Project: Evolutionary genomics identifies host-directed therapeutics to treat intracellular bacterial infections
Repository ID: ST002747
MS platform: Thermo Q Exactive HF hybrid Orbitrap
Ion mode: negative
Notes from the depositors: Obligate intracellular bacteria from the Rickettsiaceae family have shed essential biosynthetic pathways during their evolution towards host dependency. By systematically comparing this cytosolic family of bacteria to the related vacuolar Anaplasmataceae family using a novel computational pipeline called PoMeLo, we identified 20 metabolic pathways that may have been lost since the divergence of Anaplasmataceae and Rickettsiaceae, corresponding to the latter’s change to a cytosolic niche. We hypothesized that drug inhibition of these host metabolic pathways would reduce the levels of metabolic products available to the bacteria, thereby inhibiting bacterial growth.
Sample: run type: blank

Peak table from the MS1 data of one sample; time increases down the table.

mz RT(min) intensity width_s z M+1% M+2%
92.0254 1.09 1.9e5 3 - - -
193.0869 1.09 1.6e5 3 - - -
455.1047 1.09 1.3e5 2 - - -
333.1354 1.09 1.2e5 2 - - -
215.1288 1.09 1.2e5 2 - - -
576.3616 1.09 1.0e5 2 - - -
68.0142 1.09 9.9e4 15 - - -
185.1182 1.09 9.4e4 3 - - -
117.0556 1.09 8.7e4 14 - - -
286.9961 1.09 6.7e4 6 - - -
271.0013 1.09 6.6e4 14 - - -
337.0295 1.09 6.6e4 10 - - -
274.9960 1.09 6.2e4 14 - - -
211.1339 1.09 5.9e4 3 - - -
234.1580 1.09 5.4e4 14 - - -
320.9982 1.09 5.2e4 14 - - -
297.8692 1.09 5.2e4 6 - - -
226.0543 1.09 5.0e4 9 - - -
303.0075 1.09 5.0e4 14 - - -
452.0816 1.09 4.4e5 2 1 20 -
157.8720 1.09 4.2e5 3 - - -
559.3311 1.09 4.1e5 2 - - -
84.9907 1.09 4.1e5 2 - - -
66.2874 1.09 3.7e5 2 - - -
325.1843 1.09 3.7e5 2 1 16 -
228.0700 1.09 2.9e5 36 - - -
115.9206 1.09 2.9e5 18 - - -
391.0207 1.09 1.7e5 2 - - -
96.9601 1.09 1.6e5 3 - - -
135.0451 1.09 1.2e5 3 - - -
393.0174 1.09 1.1e5 3 - - -
401.0498 1.09 1.1e5 2 - - -
95.9523 1.09 1.0e5 2 - - -
305.0230 1.09 1.0e5 10 - - -
79.9574 1.09 9.7e4 2 - - -
395.2474 1.09 9.4e4 2 - - -
165.0225 1.09 8.4e4 14 - - -
236.0784 1.09 7.5e4 2 - - -
351.0085 1.09 7.3e4 6 - - -
255.1602 1.09 7.3e4 3 - - -
